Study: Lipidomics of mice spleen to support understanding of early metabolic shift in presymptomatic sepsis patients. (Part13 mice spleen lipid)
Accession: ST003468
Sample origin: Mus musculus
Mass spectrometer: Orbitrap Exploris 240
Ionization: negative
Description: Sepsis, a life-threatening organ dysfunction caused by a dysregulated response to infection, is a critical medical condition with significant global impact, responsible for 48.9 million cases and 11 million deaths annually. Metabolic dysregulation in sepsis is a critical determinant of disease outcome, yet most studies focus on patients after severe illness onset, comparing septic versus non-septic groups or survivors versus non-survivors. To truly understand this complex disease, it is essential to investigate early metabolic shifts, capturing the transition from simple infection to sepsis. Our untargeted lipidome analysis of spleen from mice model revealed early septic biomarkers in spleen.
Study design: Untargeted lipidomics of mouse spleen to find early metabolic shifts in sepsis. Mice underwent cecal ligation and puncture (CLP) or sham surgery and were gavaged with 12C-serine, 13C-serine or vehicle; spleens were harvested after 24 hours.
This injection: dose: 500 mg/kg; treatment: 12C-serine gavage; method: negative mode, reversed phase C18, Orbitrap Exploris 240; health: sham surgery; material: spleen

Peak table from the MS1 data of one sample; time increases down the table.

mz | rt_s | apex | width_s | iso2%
239.949 | 28 | 2.9e5 | 3 | -
227.894 | 28 | 1.1e5 | 3 | -
241.946 | 28 | 1.1e5 | 3 | -
221.842 | 32 | 8.0e5 | 7 | -
223.839 | 32 | 1.5e5 | 8 | -
297.869 | 32 | 1.4e5 | 3 | -
299.866 | 32 | 1.3e5 | 3 | -
305.936 | 32 | 1.1e5 | 7 | -
255.822 | 33 | 5.9e5 | 3 | -
257.819 | 33 | 5.5e5 | 3 | -
209.834 | 33 | 5.4e5 | 3 | -
219.892 | 33 | 2.2e5 | 3 | -
259.816 | 33 | 2.2e5 | 2 | -
278.829 | 33 | 2.1e5 | 2 | -
339.916 | 33 | 1.9e5 | 3 | -
221.889 | 33 | 1.7e5 | 3 | -
341.913 | 33 | 1.6e5 | 2 | -
492.109 | 33 | 1.2e5 | 3 | -
494.106 | 33 | 1.1e5 | 3 | -
242.898 | 33 | 7.8e5 | 2 | -
230.843 | 33 | 5.5e5 | 2 | -
244.895 | 33 | 5.1e5 | 2 | -
252.927 | 33 | 1.5e5 | 3 | -
242.852 | 33 | 1.5e5 | 2 | -
280.952 | 35 | 1.9e5 | 2 | -
226.966 | 35 | 1.7e5 | 7 | -
294.953 | 35 | 1.2e5 | 5 | -
248.960 | 35 | 1.1e5 | 4 | -
222.856 | 35 | 1.1e5 | 3 | -
378.918 | 35 | 1.6e5 | 5 | -
394.892 | 35 | 1.4e5 | 6 | -
569.095 | 36 | 3.4e5 | 3 | -
435.957 | 36 | 1.4e5 | 3 | -
221.025 | 37 | 4.2e5 | 10 | -
204.974 | 37 | 1.4e5 | 8 | -
282.989 | 37 | 2.5e5 | 5 | -
300.999 | 37 | 1.3e5 | 5 | -
291.886 | 38 | 1.5e5 | 5 | -
352.933 | 38 | 1.3e5 | 5 | -
252.996 | 38 | 1.3e5 | 7 | -
301.914 | 38 | 1.2e5 | 5 | -
315.911 | 38 | 1.1e5 | 5 | -
328.995 | 39 | 9.2e5 | 5 | 21
339.955 | 39 | 8.5e5 | 5 | -
385.961 | 39 | 5.5e5 | 5 | -
228.960 | 39 | 5.0e5 | 6 | -
224.027 | 39 | 4.7e5 | 4 | -
225.008 | 39 | 4.6e5 | 5 | -
342.992 | 39 | 4.3e5 | 5 | 13
230.958 | 39 | 3.1e5 | 6 | -
325.017 | 39 | 2.3e5 | 4 | -
241.039 | 39 | 1.9e5 | 4 | -
251.966 | 39 | 1.7e5 | 5 | -
254.937 | 39 | 1.7e5 | 5 | -
355.009 | 39 | 1.7e5 | 5 | -
369.897 | 39 | 1.6e5 | 5 | -
255.945 | 39 | 1.6e5 | 5 | -
357.966 | 39 | 1.3e5 | 5 | -
361.917 | 39 | 1.3e5 | 5 | -
373.935 | 39 | 1.2e5 | 5 | -
388.910 | 39 | 1.2e5 | 4 | -
461.978 | 39 | 1.2e5 | 3 | -
293.882 | 39 | 1.2e5 | 5 | -
297.939 | 39 | 1.2e5 | 5 | -
349.916 | 39 | 1.2e5 | 6 | -
297.022 | 39 | 1.2e5 | 5 | -
398.938 | 39 | 1.1e5 | 4 | -
296.987 | 39 | 1.1e5 | 5 | -
535.996 | 39 | 7.9e5 | 4 | 31
289.906 | 39 | 6.9e5 | 5 | 76
459.998 | 39 | 6.7e5 | 4 | 18
301.931 | 39 | 6.3e5 | 5 | -
282.010 | 39 | 6.3e5 | 5 | -
384.000 | 39 | 5.8e5 | 4 | 15
283.006 | 39 | 5.2e5 | 5 | -
225.025 | 39 | 3.2e5 | 5 | -
219.060 | 39 | 3.0e5 | 5 | -
242.176 | 39 | 1.8e5 | 5 | -
521.981 | 39 | 1.5e5 | 4 | -
253.015 | 39 | 1.5e5 | 5 | -
293.900 | 39 | 1.4e5 | 5 | -
355.046 | 39 | 1.4e5 | 3 | -
507.043 | 39 | 1.3e5 | 4 | -
387.000 | 39 | 1.1e5 | 5 | -
365.903 | 40 | 8.2e5 | 5 | 69
329.233 | 40 | 1.4e5 | 4 | -
265.973 | 40 | 1.2e5 | 5 | -
610.015 | 40 | 2.2e5 | 4 | -
319.080 | 40 | 1.3e5 | 6 | -
327.015 | 40 | 1.2e5 | 6 | -
221.842 | 42 | 3.0e5 | 5 | -
205.840 | 42 | 2.4e5 | 6 | -
321.059 | 42 | 2.1e5 | 3 | -
407.940 | 42 | 1.5e5 | 3 | -
439.922 | 43 | 3.4e5 | 3 | -
304.958 | 43 | 2.3e5 | 4 | -
441.919 | 43 | 2.3e5 | 7 | -
401.950 | 43 | 2.0e5 | 4 | -
684.034 | 43 | 1.9e5 | 3 | -
426.952 | 43 | 1.7e5 | 4 | -
400.860 | 43 | 1.3e5 | 3 | -
203.065 | 43 | 1.1e5 | 3 | -
298.047 | 44 | 8.9e5 | 3 | -
323.969 | 44 | 6.3e5 | 4 | 53
299.043 | 44 | 6.1e5 | 3 | -
209.155 | 44 | 4.6e5 | 3 | -
420.250 | 44 | 3.3e5 | 3 | -
374.245 | 44 | 3.2e5 | 3 | -
267.002 | 44 | 2.9e5 | 4 | -
351.034 | 44 | 2.8e5 | 3 | -
353.031 | 44 | 1.9e5 | 3 | -
267.096 | 44 | 1.7e5 | 3 | -
269.000 | 44 | 1.6e5 | 4 | -
395.005 | 44 | 1.6e5 | 3 | -
638.833 | 44 | 1.6e5 | 13 | -
632.817 | 44 | 1.1e5 | 22 | -
423.935 | 45 | 8.8e5 | 5 | 43
381.987 | 45 | 8.4e5 | 5 | -
538.062 | 45 | 8.0e5 | 3 | 67
241.057 | 45 | 5.4e5 | 4 | -
315.058 | 45 | 5.0e5 | 3 | -
339.074 | 45 | 4.9e5 | 2 | -
338.984 | 45 | 4.7e5 | 5 | -
339.056 | 45 | 4.5e5 | 4 | -
487.112 | 45 | 4.3e5 | 3 | -
322.982 | 45 | 4.1e5 | 5 | -
253.144 | 45 | 3.5e5 | 3 | -
227.005 | 45 | 3.3e5 | 3 | -
269.131 | 45 | 3.1e5 | 3 | -
203.074 | 45 | 3.0e5 | 7 | -
262.074 | 45 | 2.9e5 | 4 | -
373.045 | 45 | 2.4e5 | 3 | -
387.959 | 45 | 2.0e5 | 5 | -
677.222 | 45 | 1.8e5 | 3 | -
529.166 | 45 | 1.8e5 | 3 | -
421.226 | 45 | 1.7e5 | 5 | -
670.251 | 45 | 1.6e5 | 4 | -
456.992 | 45 | 1.6e5 | 5 | -
400.945 | 45 | 1.6e5 | 5 | -
488.237 | 45 | 1.6e5 | 3 | -
431.968 | 45 | 1.5e5 | 4 | -
277.184 | 45 | 1.4e5 | 8 | -
378.950 | 45 | 1.4e5 | 7 | -
381.950 | 45 | 1.3e5 | 4 | -
210.884 | 45 | 1.1e5 | 5 | -
502.137 | 45 | 1.1e5 | 14 | -
203.087 | 46 | 8.7e5 | 6 | -
240.059 | 46 | 5.3e5 | 5 | -
226.007 | 46 | 4.4e5 | 4 | -
476.011 | 46 | 3.2e5 | 4 | -
451.970 | 46 | 3.1e5 | 6 | -
248.900 | 46 | 1.7e5 | 4 | -
660.222 | 46 | 1.5e5 | 4 | -
310.870 | 46 | 1.5e5 | 16 | -
227.494 | 46 | 1.4e5 | 6 | -
418.894 | 46 | 1.3e5 | 16 | -
427.989 | 46 | 1.3e5 | 7 | -
382.001 | 46 | 1.2e5 | 4 | -
429.049 | 46 | 1.2e5 | 3 | -
530.043 | 46 | 8.3e5 | 5 | -
608.036 | 46 | 8.2e5 | 5 | 45
405.011 | 46 | 6.9e5 | 5 | -
449.951 | 46 | 5.6e5 | 3 | 45
459.979 | 46 | 2.5e5 | 4 | -
417.961 | 46 | 2.4e5 | 8 | -
400.972 | 46 | 2.2e5 | 6 | -
201.071 | 46 | 1.8e5 | 7 | -
323.980 | 46 | 1.5e5 | 4 | -
353.013 | 46 | 1.4e5 | 5 | -
369.080 | 46 | 1.3e5 | 5 | -
396.959 | 47 | 6.8e5 | 6 | -
265.148 | 47 | 6.5e5 | 4 | -
327.034 | 47 | 6.0e5 | 5 | 73
399.035 | 47 | 5.9e5 | 6 | -
377.946 | 47 | 5.7e5 | 5 | -
297.153 | 47 | 5.6e5 | 6 | -
328.955 | 47 | 4.9e5 | 5 | -
371.041 | 47 | 3.8e5 | 6 | -
261.115 | 47 | 2.3e5 | 3 | -
423.016 | 47 | 2.2e5 | 5 | -
330.953 | 47 | 2.2e5 | 5 | -
398.036 | 47 | 2.0e5 | 6 | -
388.927 | 47 | 1.3e5 | 5 | -
371.958 | 48 | 8.5e5 | 6 | -
367.918 | 48 | 7.1e5 | 7 | -
386.931 | 48 | 3.2e5 | 5 | -
388.005 | 48 | 1.6e5 | 6 | -
465.982 | 48 | 1.5e5 | 6 | -
390.943 | 48 | 1.5e5 | 5 | -
329.964 | 48 | 1.4e5 | 5 | -
361.929 | 48 | 2.4e5 | 7 | -
232.764 | 48 | 1.8e5 | 22 | -
513.940 | 48 | 1.8e5 | 8 | -
551.088 | 49 | 3.8e5 | 3 | -
293.087 | 49 | 3.5e5 | 5 | -
407.933 | 49 | 3.2e5 | 4 | -
572.010 | 49 | 2.0e5 | 2 | -
393.961 | 49 | 1.7e5 | 3 | -
401.898 | 50 | 8.8e5 | 4 | -
429.987 | 50 | 8.5e5 | 3 | 13
399.901 | 50 | 7.8e5 | 4 | -
415.086 | 50 | 5.7e5 | 4 | -
605.988 | 50 | 5.5e5 | 3 | -
451.016 | 50 | 4.6e5 | 4 | -
413.923 | 50 | 4.1e5 | 4 | -
371.065 | 50 | 4.1e5 | 5 | -
285.065 | 50 | 4.0e5 | 3 | -
403.895 | 50 | 3.8e5 | 4 | -
391.963 | 50 | 3.7e5 | 4 | -
417.046 | 50 | 3.3e5 | 3 | -
401.993 | 50 | 3.1e5 | 4 | -
604.991 | 50 | 3.0e5 | 3 | -
283.067 | 50 | 2.7e5 | 3 | -
459.912 | 50 | 2.5e5 | 4 | -
469.021 | 50 | 2.4e5 | 4 | -
612.024 | 50 | 2.4e5 | 3 | -
444.040 | 50 | 2.1e5 | 2 | -
434.011 | 50 | 1.8e5 | 4 | -
471.938 | 50 | 1.7e5 | 3 | -
461.909 | 50 | 1.5e5 | 3 | -
234.761 | 50 | 1.5e5 | 21 | -
432.936 | 50 | 1.4e5 | 3 | -
367.987 | 50 | 1.3e5 | 5 | -
487.993 | 50 | 4.4e5 | 7 | -
540.115 | 50 | 3.5e5 | 3 | -
469.941 | 50 | 3.2e5 | 3 | -
682.054 | 50 | 1.9e5 | 5 | -
477.964 | 51 | 6.5e5 | 8 | 49
530.086 | 51 | 4.8e5 | 3 | -
511.162 | 51 | 4.3e5 | 3 | -
327.993 | 51 | 3.7e5 | 3 | -
532.084 | 51 | 2.6e5 | 3 | -
494.109 | 51 | 2.4e5 | 4 | -
346.054 | 51 | 1.7e5 | 3 | -
414.995 | 51 | 1.5e5 | 6 | -
311.223 | 51 | 1.5e5 | 4 | -
459.040 | 52 | 6.9e5 | 8 | 22
325.997 | 52 | 5.7e5 | 3 | -
336.025 | 52 | 3.9e5 | 3 | -
309.174 | 52 | 2.1e5 | 5 | -
309.207 | 52 | 1.3e5 | 5 | -
299.026 | 52 | 3.6e5 | 4 | -
604.105 | 52 | 1.9e5 | 3 | -
470.978 | 53 | 6.7e5 | 4 | -
606.056 | 53 | 6.3e5 | 3 | 32
313.078 | 53 | 5.9e5 | 3 | -
497.954 | 53 | 5.6e5 | 4 | 51
460.950 | 53 | 4.8e5 | 4 | 46
623.109 | 53 | 4.1e5 | 3 | -
642.033 | 53 | 4.0e5 | 3 | 70
473.054 | 53 | 3.9e5 | 4 | 19
568.128 | 53 | 3.4e5 | 3 | -
472.055 | 53 | 2.2e5 | 3 | -
421.226 | 53 | 2.2e5 | 4 | -
491.979 | 53 | 1.7e5 | 3 | -
718.050 | 53 | 1.5e5 | 3 | -
433.043 | 53 | 1.4e5 | 4 | -
388.155 | 53 | 8.8e5 | 4 | -
445.976 | 53 | 7.4e5 | 4 | -
451.966 | 53 | 6.3e5 | 5 | -
456.005 | 53 | 4.3e5 | 4 | -
507.983 | 53 | 3.8e5 | 4 | 30
479.030 | 53 | 3.1e5 | 3 | -
497.034 | 53 | 3.0e5 | 4 | -
396.001 | 53 | 2.9e5 | 3 | -
445.059 | 53 | 2.9e5 | 3 | -
525.988 | 53 | 2.7e5 | 5 | -
401.052 | 53 | 2.7e5 | 4 | -
515.959 | 53 | 2.3e5 | 4 | -
697.128 | 53 | 2.2e5 | 3 | -
651.122 | 53 | 2.1e5 | 3 | -
403.048 | 53 | 1.9e5 | 3 | -
481.951 | 53 | 1.7e5 | 3 | -
464.962 | 53 | 1.3e5 | 3 | -
717.052 | 53 | 1.1e5 | 3 | -
535.019 | 54 | 1.3e5 | 5 | -
666.059 | 55 | 8.2e5 | 3 | 38
489.014 | 55 | 3.0e5 | 4 | -
427.921 | 55 | 2.6e5 | 4 | -
431.961 | 55 | 2.0e5 | 3 | -
211.009 | 55 | 1.8e5 | 3 | -
210.012 | 55 | 1.8e5 | 3 | -
456.962 | 55 | 1.6e5 | 3 | -
483.938 | 55 | 1.5e5 | 3 | -
592.041 | 55 | 1.4e5 | 3 | -
387.037 | 55 | 1.3e5 | 3 | -
446.934 | 55 | 1.1e5 | 4 | -
501.945 | 55 | 1.1e5 | 3 | -
473.073 | 57 | 1.3e5 | 5 | -
230.766 | 57 | 1.1e5 | 7 | -
225.025 | 58 | 2.3e5 | 5 | -
293.179 | 58 | 1.6e5 | 3 | -
402.974 | 58 | 1.2e5 | 4 | -
517.957 | 58 | 1.2e5 | 6 | -
325.184 | 59 | 7.6e5 | 6 | -
207.837 | 59 | 3.4e5 | 14 | -
501.099 | 60 | 3.2e5 | 5 | -
533.059 | 60 | 2.0e5 | 7 | -
538.315 | 61 | 3.4e5 | 7 | -
499.944 | 61 | 2.0e5 | 3 | -
551.983 | 61 | 1.6e5 | 5 | -
489.050 | 61 | 8.9e5 | 4 | 25
313.079 | 61 | 7.7e5 | 5 | 11
507.975 | 61 | 6.5e5 | 4 | 48
215.868 | 61 | 2.6e5 | 11 | -
474.998 | 61 | 2.0e5 | 5 | 25
562.012 | 61 | 2.0e5 | 7 | -
493.923 | 61 | 1.5e5 | 3 | 38
229.920 | 61 | 1.2e5 | 13 | -
359.083 | 61 | 1.2e5 | 6 | -
221.025 | 62 | 3.8e5 | 31 | -
518.004 | 62 | 3.5e5 | 5 | 26
207.976 | 62 | 1.7e5 | 5 | -
718.288 | 63 | 3.1e5 | 4 | -
656.318 | 63 | 2.9e5 | 3 | -
295.228 | 63 | 2.9e5 | 4 | -
533.998 | 63 | 4.6e5 | 3 | -
517.935 | 63 | 3.3e5 | 3 | -
425.053 | 63 | 3.1e5 | 3 | -
343.227 | 63 | 1.9e5 | 3 | -
477.050 | 63 | 1.5e5 | 4 | -
654.236 | 63 | 1.2e5 | 3 | -
527.965 | 63 | 1.2e5 | 3 | -
534.969 | 64 | 3.6e5 | 5 | 52
203.074 | 64 | 2.3e5 | 4 | -
427.050 | 64 | 1.9e5 | 3 | -
547.938 | 64 | 1.4e5 | 5 | -
555.970 | 64 | 1.1e5 | 3 | -
517.969 | 65 | 9.0e5 | 3 | 19
519.995 | 65 | 7.8e5 | 4 | -
571.973 | 65 | 7.3e5 | 5 | -
814.060 | 65 | 5.5e5 | 3 | 53
530.023 | 65 | 5.4e5 | 4 | -
544.997 | 65 | 5.1e5 | 5 | 23
203.087 | 65 | 5.0e5 | 5 | -
547.073 | 65 | 4.7e5 | 4 | 19
864.089 | 65 | 4.5e5 | 3 | 82
572.974 | 65 | 4.5e5 | 4 | -
845.165 | 65 | 3.9e5 | 3 | 58
600.007 | 65 | 2.9e5 | 5 | -
475.071 | 65 | 2.7e5 | 4 | 80
694.288 | 65 | 2.6e5 | 3 | -
470.019 | 65 | 2.1e5 | 3 | -
565.998 | 65 | 1.6e5 | 4 | -
589.978 | 65 | 1.6e5 | 5 | -
536.043 | 65 | 1.4e5 | 3 | -
784.993 | 65 | 1.3e5 | 3 | -
501.904 | 65 | 1.2e5 | 5 | -
293.212 | 65 | 1.1e5 | 5 | -
505.943 | 65 | 1.1e5 | 5 | -
582.002 | 65 | 7.0e5 | 3 | 34
573.971 | 65 | 5.7e5 | 4 | 19
497.910 | 65 | 3.9e5 | 5 | 98
553.048 | 65 | 3.5e5 | 4 | -
614.346 | 65 | 3.4e5 | 3 | -
632.318 | 65 | 2.3e5 | 4 | -
519.078 | 65 | 2.3e5 | 4 | -
546.073 | 65 | 2.1e5 | 4 | -
571.054 | 65 | 2.1e5 | 5 | -
549.010 | 65 | 2.0e5 | 4 | -
630.236 | 65 | 1.8e5 | 3 | -
624.049 | 65 | 1.4e5 | 4 | -
494.245 | 65 | 1.3e5 | 10 | -
337.206 | 65 | 1.1e5 | 3 | -
201.071 | 65 | 1.1e5 | 5 | -
339.200 | 66 | 4.0e5 | 8 | -
221.155 | 66 | 3.1e5 | 3 | -
614.020 | 66 | 1.4e5 | 4 | -
568.265 | 66 | 1.4e5 | 3 | -
698.223 | 66 | 1.3e5 | 3 | -
319.228 | 67 | 5.7e5 | 3 | -
526.294 | 68 | 5.1e5 | 3 | -
476.278 | 68 | 4.1e5 | 4 | -
551.983 | 68 | 2.2e5 | 7 | 55
502.138 | 68 | 1.2e5 | 29 | -
225.897 | 69 | 1.5e5 | 19 | -
219.845 | 70 | 6.7e5 | 20 | -
261.892 | 70 | 1.3e5 | 20 | -
609.038 | 70 | 1.3e5 | 3 | 34
590.346 | 71 | 4.4e5 | 5 | 5
221.842 | 71 | 4.3e5 | 31 | -
554.288 | 71 | 3.2e5 | 3 | -
215.868 | 71 | 3.0e5 | 18 | -
217.866 | 71 | 2.1e5 | 19 | -
255.822 | 71 | 1.6e5 | 18 | -
207.837 | 72 | 3.8e5 | 18 | -
229.920 | 72 | 1.6e5 | 18 | -
205.840 | 73 | 3.5e5 | 15 | -
549.053 | 74 | 3.0e5 | 3 | 29
567.980 | 74 | 1.8e5 | 4 | 62
502.294 | 74 | 1.4e5 | 3 | -
283.031 | 76 | 5.2e5 | 4 | -
501.940 | 76 | 2.3e5 | 4 | 11
505.980 | 76 | 1.9e5 | 3 | -
530.981 | 76 | 1.4e5 | 4 | 32
557.955 | 76 | 1.3e5 | 5 | 87
284.031 | 76 | 1.1e5 | 3 | -
371.066 | 76 | 1.1e5 | 4 | -
563.033 | 76 | 2.2e5 | 4 | -
489.278 | 76 | 2.1e5 | 4 | -
